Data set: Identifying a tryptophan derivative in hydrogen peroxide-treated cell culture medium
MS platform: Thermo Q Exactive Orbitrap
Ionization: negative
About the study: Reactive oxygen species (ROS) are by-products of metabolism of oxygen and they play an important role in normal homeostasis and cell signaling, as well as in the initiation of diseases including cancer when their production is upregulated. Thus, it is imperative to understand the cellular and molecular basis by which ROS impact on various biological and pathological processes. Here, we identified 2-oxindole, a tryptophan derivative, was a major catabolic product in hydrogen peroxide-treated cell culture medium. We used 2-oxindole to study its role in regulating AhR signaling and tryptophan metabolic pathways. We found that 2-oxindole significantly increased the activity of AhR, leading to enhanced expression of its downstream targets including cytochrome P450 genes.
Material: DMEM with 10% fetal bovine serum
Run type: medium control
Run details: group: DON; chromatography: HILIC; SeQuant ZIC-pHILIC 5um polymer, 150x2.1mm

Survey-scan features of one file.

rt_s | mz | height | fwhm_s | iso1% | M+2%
561 | 195.905 | 2.0e4 | 26 | - | -
562 | 116.927 | 1.4e5 | 31 | - | -
562 | 194.905 | 1.2e5 | 47 | - | -
562 | 242.041 | 1.1e5 | 24 | - | -
562 | 163.039 | 7.9e4 | 15 | - | -
562 | 432.010 | 6.8e4 | 14 | - | -
562 | 405.105 | 6.8e4 | 17 | 18 | -
562 | 391.155 | 6.2e4 | 17 | 18 | -
562 | 236.024 | 5.8e4 | 20 | - | -
562 | 93.018 | 4.4e4 | 14 | - | -
562 | 415.132 | 4.0e4 | 16 | - | -
562 | 245.114 | 3.7e4 | 12 | - | -
562 | 181.063 | 3.5e4 | 15 | - | -
562 | 403.177 | 3.3e4 | 14 | - | -
562 | 399.097 | 2.9e4 | 12 | - | -
562 | 358.004 | 2.6e4 | 23 | - | -
562 | 205.082 | 2.2e4 | 19 | - | -
562 | 175.072 | 2.1e4 | 16 | - | -
562 | 172.070 | 2.1e4 | 17 | - | -
562 | 371.168 | 2.0e4 | 11 | - | -
562 | 401.182 | 1.9e4 | 16 | - | -
562 | 409.124 | 1.9e4 | 12 | - | -
562 | 231.087 | 1.8e4 | 33 | - | -
562 | 276.055 | 1.8e4 | 22 | - | -
562 | 246.051 | 1.7e4 | 19 | - | -
562 | 229.071 | 1.7e4 | 66 | - | -
564 | 180.109 | 6.2e4 | 14 | - | -
564 | 218.022 | 3.9e4 | 20 | - | -
565 | 157.051 | 8.6e4 | 23 | - | -
565 | 159.067 | 7.6e4 | 19 | - | -
565 | 173.081 | 7.1e4 | 11 | - | -
565 | 175.062 | 6.9e4 | 8 | - | -
565 | 180.023 | 3.9e4 | 8 | - | -
565 | 252.068 | 3.8e4 | 24 | - | -
565 | 187.062 | 2.8e4 | 37 | - | -
565 | 288.049 | 2.7e4 | 16 | - | -
565 | 135.030 | 2.1e4 | 11 | - | -
565 | 185.082 | 2.0e4 | 30 | - | -
565 | 214.073 | 2.0e4 | 12 | - | -
565 | 190.141 | 2.0e4 | 11 | - | -
